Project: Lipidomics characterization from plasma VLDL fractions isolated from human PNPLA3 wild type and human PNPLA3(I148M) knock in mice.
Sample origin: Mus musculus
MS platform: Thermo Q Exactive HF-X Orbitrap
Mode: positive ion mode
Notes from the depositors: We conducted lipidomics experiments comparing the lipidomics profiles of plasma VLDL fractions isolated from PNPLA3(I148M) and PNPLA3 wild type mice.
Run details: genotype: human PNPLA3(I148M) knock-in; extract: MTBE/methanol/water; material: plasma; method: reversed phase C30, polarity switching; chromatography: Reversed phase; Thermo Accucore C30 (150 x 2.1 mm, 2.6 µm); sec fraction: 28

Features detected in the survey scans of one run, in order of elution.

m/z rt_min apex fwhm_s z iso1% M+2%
249.1463 1.18 2.0e5 11 - - -
313.1620 1.18 2.0e5 14 - - -
235.1303 1.18 1.9e5 15 - - -
216.1960 1.19 9.7e5 12 1 14 -
575.2316 1.19 6.6e5 8 1 30 -
310.2224 1.19 5.2e5 11 - - -
293.1958 1.19 4.0e5 10 - - -
336.2016 1.19 3.6e5 11 - - -
321.1660 1.19 3.5e5 12 - - -
213.1484 1.19 2.3e5 9 - - -
266.1729 1.19 2.2e5 11 - - -
251.1639 1.19 2.2e5 12 - - -
341.1934 1.19 2.2e5 11 - - -
285.1672 1.19 2.2e5 17 - - -
280.1756 1.19 2.1e5 12 - - -
252.2169 1.19 2.1e5 12 - - -
308.1705 1.19 2.0e5 8 - - -
213.0758 1.19 1.9e5 10 - - -
280.2120 1.19 1.8e5 13 - - -
296.2069 1.19 1.8e5 12 - - -
236.1626 1.19 1.8e5 11 - - -
206.1540 1.19 1.7e5 21 - - -
203.0915 1.21 1.1e6 10 - - -
365.1921 1.21 1.1e6 10 1 15 -
224.1857 1.21 8.7e5 10 - - -
239.1278 1.21 8.6e5 10 1 13 -
254.1363 1.21 7.3e5 11 - - -
244.1909 1.21 6.8e5 10 1 14 24
350.1810 1.21 4.0e5 10 - - -
281.1734 1.21 2.7e5 12 - - -
337.1969 1.21 2.7e5 11 - - -
225.1488 1.21 2.7e5 12 - - -
241.1797 1.21 2.3e5 15 - - -
288.2171 1.21 1.9e5 12 - - -
257.1724 1.21 1.8e5 17 - - -
272.1857 1.21 1.8e5 13 - - -
232.1545 1.22 3.5e5 12 - - -
214.1802 1.22 3.3e5 11 - - -
318.1911 1.22 2.9e5 10 - - -
309.1669 1.22 2.0e5 14 - - -
